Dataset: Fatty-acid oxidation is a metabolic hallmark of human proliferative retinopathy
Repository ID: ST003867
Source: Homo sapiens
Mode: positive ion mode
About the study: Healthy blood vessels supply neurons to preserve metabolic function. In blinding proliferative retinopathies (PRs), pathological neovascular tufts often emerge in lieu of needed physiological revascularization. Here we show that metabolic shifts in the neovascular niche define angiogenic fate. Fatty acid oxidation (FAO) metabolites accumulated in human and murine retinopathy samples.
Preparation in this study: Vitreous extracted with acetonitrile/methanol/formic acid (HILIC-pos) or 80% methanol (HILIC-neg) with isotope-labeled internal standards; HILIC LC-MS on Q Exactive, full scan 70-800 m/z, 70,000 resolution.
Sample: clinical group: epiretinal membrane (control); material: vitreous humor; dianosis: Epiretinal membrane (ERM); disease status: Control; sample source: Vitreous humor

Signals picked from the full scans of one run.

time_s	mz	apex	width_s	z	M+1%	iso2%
325	205.063	1.5e5	5	-	-	-
325	334.112	1.2e5	5	-	-	-
325	118.065	1.4e6	7	-	-	-
325	204.087	9.4e5	6	-	-	-
325	163.042	1.7e5	5	-	-	-
325	205.073	1.5e5	14	-	-	-
325	278.009	9.0e4	11	-	-	-
326	180.088	1.0e5	4	-	-	-
326	74.096	1.3e6	4	-	-	-
326	312.130	1.9e5	5	-	-	-
326	129.054	1.0e5	3	-	-	-
327	494.566	1.1e5	5	1	32	-
327	186.076	8.6e5	5	-	-	-
327	155.054	3.3e5	5	-	-	-
327	214.084	2.3e5	15	-	-	-
328	226.082	3.3e5	4	1	10	-
328	248.064	2.2e5	4	-	-	-
329	74.096	1.3e6	3	-	-	-
329	174.039	5.7e5	4	-	-	-
329	173.081	1.0e5	30	-	-	-
329	205.086	9.9e4	4	-	-	-
329	491.374	9.4e4	6	-	-	-
329	278.032	8.9e4	13	-	-	-
329	141.000	1.6e6	50	-	-	-
329	206.072	1.4e6	2	-	-	-
329	114.091	8.4e5	64	-	-	-
329	152.057	5.6e5	5	1	6	-
329	272.982	2.2e5	13	-	-	-
329	260.053	1.8e5	7	-	-	-
329	112.050	1.4e5	5	-	-	-
329	274.979	8.1e4	10	-	-	-
330	222.097	9.4e5	7	-	-	-
330	138.055	4.8e5	9	1	6	-
330	144.065	4.4e5	7	1	6	-
330	364.121	2.7e5	4	-	-	-
330	267.155	2.3e5	8	-	-	-
330	126.055	2.2e5	8	-	-	-
330	129.054	2.2e5	2	-	-	-
330	162.076	2.0e5	4	-	-	-
330	85.028	1.9e5	2	-	-	-
330	106.050	1.6e5	10	-	-	-
330	168.065	1.5e5	12	-	-	-
330	148.060	1.4e5	11	-	-	-
330	147.065	1.2e5	2	-	-	-
330	127.039	9.0e4	10	-	-	-
330	187.079	8.6e4	6	-	-	-
330	145.050	8.5e4	5	-	-	-
330	206.072	1.2e6	3	-	-	-
330	205.072	1.1e5	10	-	-	-
331	118.065	1.3e6	3	-	-	-
331	205.063	1.4e5	9	-	-	-
332	330.139	1.9e5	9	-	-	-
332	184.985	1.2e5	4	-	-	-
332	295.102	1.5e5	9	-	-	-
332	173.128	1.4e5	4	-	-	-
332	351.069	1.2e5	8	-	-	-
332	283.011	1.0e5	13	-	-	-
333	74.096	1.3e6	7	-	-	-
333	189.094	1.6e5	12	-	-	-
333	192.024	8.7e4	10	-	-	-
333	118.065	1.2e6	5	-	-	-
333	376.267	1.3e5	8	1	27	-
333	527.403	1.1e5	4	2	69	-
334	77.039	8.1e4	5	-	-	-
335	217.107	6.1e5	48	-	-	-
335	110.522	9.0e4	3	-	-	-
335	364.121	1.0e5	4	-	-	-
336	136.062	1.3e5	4	-	-	-
337	184.985	2.3e5	7	-	-	-
337	513.387	8.4e4	7	-	-	-
337	326.378	2.3e5	6	1	28	-
338	388.394	1.2e5	4	1	38	-
338	203.053	1.7e5	8	-	-	-
340	367.238	5.7e5	4	1	21	-
340	344.228	8.6e5	6	1	14	-
340	327.201	4.0e5	6	1	14	-
340	360.362	2.3e5	6	1	22	-
341	298.347	3.3e5	6	1	22	-
341	141.110	1.8e5	12	-	-	-
341	99.080	3.4e5	17	-	-	-
341	184.985	2.3e5	2	-	-	-
341	214.084	1.7e5	13	-	-	-
342	549.416	1.5e5	4	2	67	-
343	172.956	1.4e6	3	1	3	27
343	138.995	1.3e6	4	-	-	-
343	113.964	1.3e6	2	-	-	-
343	154.990	7.8e5	2	-	-	-
343	159.969	7.7e5	3	-	-	-
343	89.507	6.8e5	2	-	-	-
343	180.990	6.6e5	3	-	-	-
343	287.889	6.0e5	2	-	-	-
343	111.020	5.9e5	2	-	-	-
343	110.522	5.1e5	2	-	-	-
343	97.969	4.2e5	3	-	-	-
343	139.988	4.1e5	2	-	-	-
343	139.963	4.0e5	3	-	-	-
343	328.915	4.0e5	2	-	-	-
343	131.930	3.8e5	4	-	-	-
343	109.022	3.6e5	2	-	-	-
343	203.931	3.2e5	2	-	-	-
343	186.981	3.0e5	2	-	-	-
343	213.960	2.7e5	2	-	-	-
343	140.996	2.6e5	2	-	-	-
343	224.012	2.5e5	4	-	-	-
343	97.514	2.3e5	2	-	-	-
343	181.988	2.3e5	3	-	-	-
343	112.018	2.2e5	2	-	-	-
343	99.512	2.2e5	2	-	-	-
343	205.928	1.9e5	2	-	-	-
343	144.938	1.8e5	2	-	-	-
343	183.986	1.8e5	3	-	-	-
343	213.983	1.7e5	10	-	-	-
343	140.962	1.7e5	3	-	-	-
343	185.964	1.7e5	2	-	-	-
343	318.887	1.6e5	2	-	-	-
343	142.959	1.5e5	3	-	-	-
343	254.986	1.3e5	2	-	-	-
343	110.520	1.3e5	4	-	-	-
343	133.927	1.3e5	3	-	-	-
343	195.993	1.3e5	2	-	-	-
343	244.957	1.2e5	2	-	-	-
343	109.522	1.1e5	3	-	-	-
343	246.954	1.1e5	2	-	-	-
343	142.991	1.0e5	2	-	-	-
343	154.967	9.8e4	2	-	-	-
343	140.951	9.5e4	2	-	-	-
343	215.956	9.4e4	3	-	-	-
343	129.959	9.2e4	2	-	-	-
343	137.000	8.9e4	2	-	-	-
343	170.961	8.4e4	2	-	-	-
343	145.954	7.9e4	3	-	-	-
343	332.331	8.4e5	12	1	25	3
343	277.089	4.1e5	7	-	-	-
343	185.128	3.3e5	2	-	-	-
343	164.074	7.9e4	4	-	-	-
344	299.162	1.3e6	4	1	11	-
344	414.430	9.9e4	5	1	34	-
344	321.144	8.4e4	4	-	-	-
344	77.039	7.8e4	6	-	-	-
344	205.068	1.1e6	3	-	-	-
344	222.185	4.3e5	4	1	17	-
345	244.079	1.1e6	6	1	8	-
345	270.315	2.0e5	6	1	20	-
345	222.097	1.2e5	5	-	-	-
345	140.038	8.2e4	5	-	-	-
346	304.300	6.1e5	5	1	19	-
346	204.087	3.2e5	5	1	10	-
346	186.076	2.0e5	5	-	-	-
346	110.060	8.7e4	6	-	-	-
347	126.091	8.8e5	5	1	7	-
347	125.107	4.9e5	4	1	7	-
347	355.190	4.0e5	8	1	24	-
347	139.988	1.8e5	2	-	-	-
347	111.020	1.8e5	3	-	-	-
347	181.988	1.6e5	2	-	-	-
347	174.957	1.1e5	3	-	-	-
347	140.962	9.7e4	2	-	-	-
347	375.285	9.0e4	5	-	-	-
347	143.118	2.5e5	4	-	-	-
347	495.155	1.4e5	10	-	-	-
347	535.400	1.1e5	6	2	58	-
347	445.120	8.1e4	114	-	-	-
348	112.050	9.2e5	4	1	4	-
348	262.180	3.3e5	6	-	-	-
348	258.108	1.8e5	4	1	15	-
348	319.169	1.5e5	7	1	18	-
348	280.090	1.4e5	4	-	-	-
348	320.204	1.2e5	12	1	24	-
348	284.295	8.2e4	5	-	-	-
348	417.146	8.1e4	7	-	-	-
348	337.180	2.1e5	8	-	-	-
348	517.137	1.7e5	10	1	26	-
349	364.121	3.2e5	4	-	-	-
349	162.076	2.8e5	2	-	-	-
349	154.123	1.3e5	5	-	-	-
349	342.139	1.0e5	5	-	-	-
349	206.190	7.9e4	4	-	-	-
349	214.155	6.1e5	4	1	11	-
349	306.243	9.1e4	3	-	-	-
351	262.038	1.8e5	5	-	-	-
351	139.050	1.5e5	6	-	-	-
351	286.310	9.1e4	4	-	-	-
351	214.085	1.6e5	13	-	-	-
351	358.368	1.1e5	5	-	-	-
352	182.048	2.9e5	5	-	-	-
352	256.263	2.5e5	4	1	15	-
352	246.095	1.4e5	6	-	-	-
352	571.429	1.3e5	4	2	66	-
352	188.054	1.3e5	4	-	-	-
352	340.394	3.5e5	4	1	20	-
352	202.216	1.8e5	4	1	15	-
352	235.079	1.2e5	9	-	-	-
353	165.113	5.2e5	41	-	-	-
353	364.121	8.4e5	3	-	-	-
353	162.076	3.0e5	2	-	-	-
353	122.096	2.6e5	67	-	-	-
353	203.053	2.4e5	2	-	-	-
353	184.064	1.7e5	5	-	-	-
353	245.074	1.3e5	2	-	-	-
353	288.290	1.1e5	18	-	-	-
353	259.202	1.1e5	6	-	-	-
353	127.039	8.3e4	10	-	-	-
354	170.092	1.3e5	4	-	-	-
354	230.190	1.1e5	4	-	-	-
354	173.081	8.3e4	10	-	-	-
354	244.206	1.5e5	4	1	21	-
354	233.190	9.9e4	5	-	-	-
355	242.284	2.5e5	6	1	23	-
355	258.279	2.4e5	5	1	19	-
355	358.228	1.6e5	4	1	25	-
355	372.243	1.5e5	4	1	27	-
355	312.362	4.8e5	4	1	19	-
355	186.222	4.7e5	16	-	-	-
355	430.389	2.6e5	4	1	27	-
355	214.095	1.3e5	35	-	-	-
356	200.237	2.2e5	4	1	15	-
356	272.258	2.0e5	4	1	15	-
356	282.049	1.8e5	5	-	-	-
356	428.373	1.1e5	3	-	-	-
356	166.086	7.8e4	5	-	-	-
356	245.186	6.5e5	5	1	13	-
356	557.413	1.4e5	12	2	61	-
356	400.378	8.8e4	3	-	-	-
356	318.300	8.4e4	5	-	-	-
357	487.178	7.0e5	4	1	18	-
357	509.160	2.0e5	4	1	18	-
357	89.034	1.2e5	5	-	-	-
357	214.085	1.5e5	13	-	-	-
358	340.259	2.0e5	4	1	18	-
358	366.109	1.9e5	7	1	17	-
358	135.003	8.0e4	15	-	-	-
358	371.227	1.2e5	5	-	-	-
358	212.118	8.4e4	4	-	-	-
359	388.254	6.7e5	5	1	19	-
359	284.331	2.7e5	4	1	26	-
359	402.358	2.3e5	4	1	31	-
359	230.248	9.0e5	5	1	12	-
359	230.140	5.8e5	81	-	-	-
359	372.347	1.1e5	4	-	-	-
360	593.442	1.3e5	4	2	62	-
360	383.196	8.2e4	4	-	-	-
360	277.089	1.5e6	6	1	8	2
360	185.103	1.3e5	4	-	-	-
361	278.248	1.1e6	3	1	18	-
361	290.269	2.3e5	4	1	16	-
362	339.207	7.8e5	3	1	21	-
362	203.052	2.7e5	2	-	-	-
362	162.076	2.1e5	2	-	-	-
362	167.013	1.8e5	41	-	-	-
362	221.045	9.6e4	6	-	-	-
363	263.074	1.5e6	9	1	7	-
363	217.154	1.4e6	5	1	9	-
363	342.264	3.0e5	4	1	22	-
363	274.274	9.4e4	3	-	-	-
363	244.227	1.2e5	4	-	-	-
364	169.986	7.8e5	8	-	-	-
364	200.201	1.4e5	4	-	-	-
364	316.982	1.2e5	7	-	-	-
364	87.055	5.9e5	16	1	3	-
364	188.152	4.3e5	3	1	8	-
364	294.243	1.8e5	3	-	-	-
364	579.426	1.5e5	6	2	47	-
364	128.131	1.4e5	3	-	-	-
365	364.121	1.2e6	3	-	-	-
365	112.050	8.1e5	3	-	-	-
365	227.175	6.2e5	2	1	10	-
365	130.050	5.0e5	3	-	-	-
365	162.076	4.9e5	2	-	-	-
365	114.066	2.9e5	2	-	-	-
365	144.066	1.9e5	3	-	-	-
365	118.086	1.2e5	2	-	-	-
365	199.063	1.0e5	5	-	-	-
365	111.055	7.8e4	31	-	-	-
365	148.004	7.4e5	6	-	-	-
365	289.227	4.0e5	3	1	23	-
365	451.952	1.5e5	5	-	-	-
365	441.997	8.8e4	5	-	-	-
366	108.011	6.4e5	5	-	-	-
366	258.108	6.3e5	4	1	10	-
366	127.025	5.4e5	4	-	-	-
366	251.037	2.7e5	4	-	-	-
366	167.048	2.1e5	5	-	-	-
366	127.021	1.9e5	5	-	-	-
366	214.085	1.4e5	10	-	-	-
366	773.077	1.0e5	3	-	-	-
366	127.019	9.8e4	4	-	-	-
366	118.065	9.0e5	5	-	-	-
366	398.033	1.8e5	4	-	-	-
366	523.048	1.6e5	4	-	-	-
366	214.084	1.2e5	20	-	-	-
366	345.982	1.1e5	6	-	-	-
367	182.190	4.8e5	4	1	13	-
367	280.090	4.3e5	4	1	14	-
367	131.156	3.0e5	2	-	-	-
367	429.970	2.5e5	4	-	-	-
367	326.938	2.1e5	6	-	-	-
367	273.019	1.6e5	4	-	-	-
367	420.015	1.4e5	5	-	-	-
367	261.971	9.6e4	7	-	-	-
367	473.934	9.3e4	6	-	-	-
367	327.207	9.1e4	3	-	-	-
367	220.968	6.0e5	7	-	-	-
367	304.956	2.2e5	6	-	-	-
367	261.994	1.6e5	7	-	-	-
367	463.979	8.1e4	5	-	-	-
368	157.170	1.2e5	17	-	-	-
368	381.079	1.1e5	5	-	-	-
368	231.143	8.5e4	27	-	-	-
368	228.269	8.6e5	3	1	12	-
369	101.071	6.4e5	8	-	-	-
369	467.137	2.7e5	8	1	22	-
369	300.290	2.1e5	3	-	-	-
369	205.086	1.4e5	65	-	-	-
369	184.170	1.4e5	4	-	-	-
369	615.455	1.3e5	4	2	67	-
369	144.175	8.4e4	6	-	-	-
369	130.163	1.7e5	4	-	-	-
369	215.139	1.5e5	6	-	-	-
369	200.092	8.3e4	3	-	-	-
370	174.953	1.8e5	8	-	-	-
370	172.956	5.4e5	8	-	-	-
370	96.044	3.2e5	5	-	-	-
370	413.266	1.1e5	14	1	35	-
370	265.023	7.8e4	6	-	-	-
371	118.065	8.2e5	9	-	-	-
371	275.009	1.1e5	6	-	-	-
371	162.076	9.3e4	3	-	-	-
371	144.979	8.9e4	3	-	-	-
371	121.966	9.1e5	3	1	3	-
371	244.079	5.9e5	6	1	8	-
371	87.055	5.8e5	3	-	-	-
371	131.930	2.0e5	6	-	-	-
371	187.079	1.2e5	7	-	-	-
371	213.983	9.7e4	10	-	-	-
372	173.081	8.8e4	26	-	-	-
372	127.073	2.5e5	4	-	-	-
372	189.123	2.3e5	4	-	-	-
372	246.095	1.4e5	7	-	-	-
372	299.306	1.3e5	4	-	-	-
372	601.440	1.2e5	9	2	74	-
372	133.960	1.1e5	5	-	-	-
372	191.164	9.4e4	27	-	-	-
372	288.075	9.3e4	6	-	-	-
372	235.913	8.7e4	7	-	-	-
372	266.173	8.6e4	13	-	-	-
373	123.964	5.4e5	7	-	-	-
373	86.060	4.2e5	5	-	-	-
373	150.058	3.6e5	4	-	-	-
373	131.962	2.5e5	6	-	-	-
373	145.979	2.2e5	6	1	15	43
373	187.999	1.7e5	15	-	-	-
373	233.915	1.2e5	6	-	-	-
374	135.101	1.1e6	94	-	-	-
374	87.055	6.1e5	7	-	-	-
374	158.190	1.5e5	4	-	-	-
374	205.079	1.4e5	26	-	-	-
374	245.074	5.1e5	5	1	11	-
374	117.091	1.5e5	108	-	-	-
375	142.097	3.1e5	25	-	-	-
375	267.170	2.2e5	3	1	15	-
375	327.207	1.9e5	3	1	20	-
375	216.196	7.8e4	5	-	-	-
375	637.468	1.1e5	5	2	65	-
375	189.997	8.6e4	13	-	-	-
375	184.985	7.9e4	4	-	-	-
376	432.280	4.5e5	5	1	21	-
376	201.123	9.9e4	8	-	-	-
376	272.258	2.7e5	4	1	21	-
376	214.084	1.0e5	10	-	-	-
376	124.076	9.0e4	4	-	-	-
377	134.032	3.7e5	3	-	-	-
377	112.050	3.2e5	4	-	-	-
377	623.954	8.4e4	8	-	-	-
378	141.000	9.9e5	56	-	-	-
378	217.107	7.1e5	4	-	-	-
378	271.274	3.4e5	4	1	21	-
378	262.091	2.6e5	7	1	10	-
378	341.353	2.0e5	3	1	30	-
378	207.149	1.4e5	4	-	-	-
379	157.134	1.2e5	24	-	-	-
379	236.177	2.1e5	4	1	13	-
379	86.096	1.3e5	2	-	-	-
379	623.453	1.2e5	9	-	-	-
379	214.084	1.2e5	10	-	-	-
381	305.158	3.6e5	25	-	-	-
381	142.123	3.4e5	30	-	-	-
381	184.986	2.0e5	3	-	-	-
381	154.072	1.7e5	5	-	-	-
381	227.175	1.5e5	2	-	-	-
381	139.988	9.9e4	2	-	-	-
381	128.951	8.2e4	3	-	-	-
382	166.123	1.4e5	4	-	-	-
382	148.112	9.4e4	4	-	-	-
384	146.154	1.0e5	4	-	-	-
385	122.032	1.6e5	4	-	-	-
386	217.107	5.5e5	10	-	-	-
386	100.050	2.5e5	4	-	-	-
386	292.191	2.2e5	4	1	18	-
386	80.948	2.0e5	23	-	-	-
386	158.961	9.2e4	7	-	-	-
